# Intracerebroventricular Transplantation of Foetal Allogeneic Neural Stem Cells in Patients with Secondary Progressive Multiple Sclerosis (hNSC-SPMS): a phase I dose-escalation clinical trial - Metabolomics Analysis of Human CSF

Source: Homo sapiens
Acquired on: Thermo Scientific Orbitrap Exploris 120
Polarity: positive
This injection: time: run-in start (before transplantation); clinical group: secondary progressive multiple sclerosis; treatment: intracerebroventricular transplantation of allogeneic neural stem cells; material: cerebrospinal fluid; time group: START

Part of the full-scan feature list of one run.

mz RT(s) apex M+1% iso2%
165.091 129 4.0e4 - -
693.117 129 4.3e5 54 44
645.187 129 2.1e5 55 39
211.130 129 1.5e5 - -
90.008 129 8.6e4 - -
398.842 129 8.1e4 - -
243.196 129 6.6e4 - -
263.162 129 5.2e4 - -
112.528 129 4.7e4 - -
563.377 129 4.2e4 - -
610.185 129 4.0e4 - -
125.096 129 3.8e4 - -
377.039 129 3.6e4 - -
299.183 130 3.2e5 16 -
165.139 130 1.6e5 - -
255.232 130 1.5e5 - -
640.232 130 1.1e5 - -
283.030 130 6.6e4 - -
384.325 130 6.1e4 - -
935.222 130 4.4e4 - -
595.223 130 3.7e4 - -
173.165 130 7.0e5 - -
311.185 130 5.8e5 - -
329.005 130 4.5e5 - -
113.071 130 2.6e5 - -
333.167 130 2.5e5 - -
431.068 130 2.4e5 - -
124.087 130 2.0e5 - -
99.014 130 1.1e5 - -
359.028 130 6.9e4 - -
399.021 130 5.6e4 - -
433.065 130 4.8e4 - -
273.242 130 4.0e4 - -
489.071 130 6.6e5 - -
327.008 130 4.7e5 - -
113.964 130 3.7e5 - -
109.023 130 3.2e5 - -
135.003 130 2.8e5 - -
491.068 130 1.2e5 - -
69.070 130 9.7e4 - -
88.509 130 8.5e4 - -
209.946 130 7.7e4 - -
110.519 130 6.5e4 - -
89.008 130 4.2e4 - -
449.079 130 1.1e5 - -
339.214 130 8.7e4 - -
111.522 130 8.0e4 - -
484.116 130 7.3e4 - -
335.219 130 6.0e4 - -
406.840 130 5.1e4 - -
343.286 130 5.0e4 - -
68.993 130 4.6e4 - -
209.154 131 4.3e5 11 -
229.068 131 7.9e4 - -
391.333 131 4.6e4 - -
467.089 131 4.5e4 - -
194.154 131 4.2e4 - -
276.096 131 4.5e5 26 -
235.130 131 3.6e5 - -
235.069 131 6.8e5 33 -
357.067 131 6.7e5 13 -
299.149 131 5.9e5 - -
135.081 131 4.3e5 - -
446.254 131 3.3e5 25 -
867.372 131 3.3e5 59 -
374.079 131 3.2e5 - -
408.118 131 3.0e5 - -
165.076 131 2.8e5 - -
515.136 131 2.5e5 - -
375.077 131 2.2e5 - -
573.169 131 2.1e5 - -
641.156 131 2.0e5 - -
494.254 131 1.9e5 - -
483.249 131 1.4e5 44 -
256.582 131 9.7e4 - -
135.079 131 9.4e4 - -
502.280 131 8.3e4 - -
473.265 131 6.8e4 - -
422.170 131 4.9e4 - -
283.190 131 4.8e4 - -
271.188 131 6.9e5 - -
391.091 131 3.2e5 - -
266.139 131 3.1e5 - -
435.055 131 2.1e5 - -
223.009 131 1.7e5 - -
243.522 131 1.6e5 - -
151.112 131 1.4e5 - -
299.062 131 1.3e5 - -
495.152 131 1.2e5 - -
481.061 131 1.0e5 - -
311.146 131 9.4e4 - -
88.076 131 8.9e4 - -
211.169 131 8.8e4 - -
777.132 131 6.7e4 - -
839.420 131 6.1e4 - -
445.011 131 5.3e4 - -
522.137 131 5.2e4 - -
73.047 131 5.0e4 - -
67.042 131 4.7e4 - -
255.196 131 4.6e4 - -
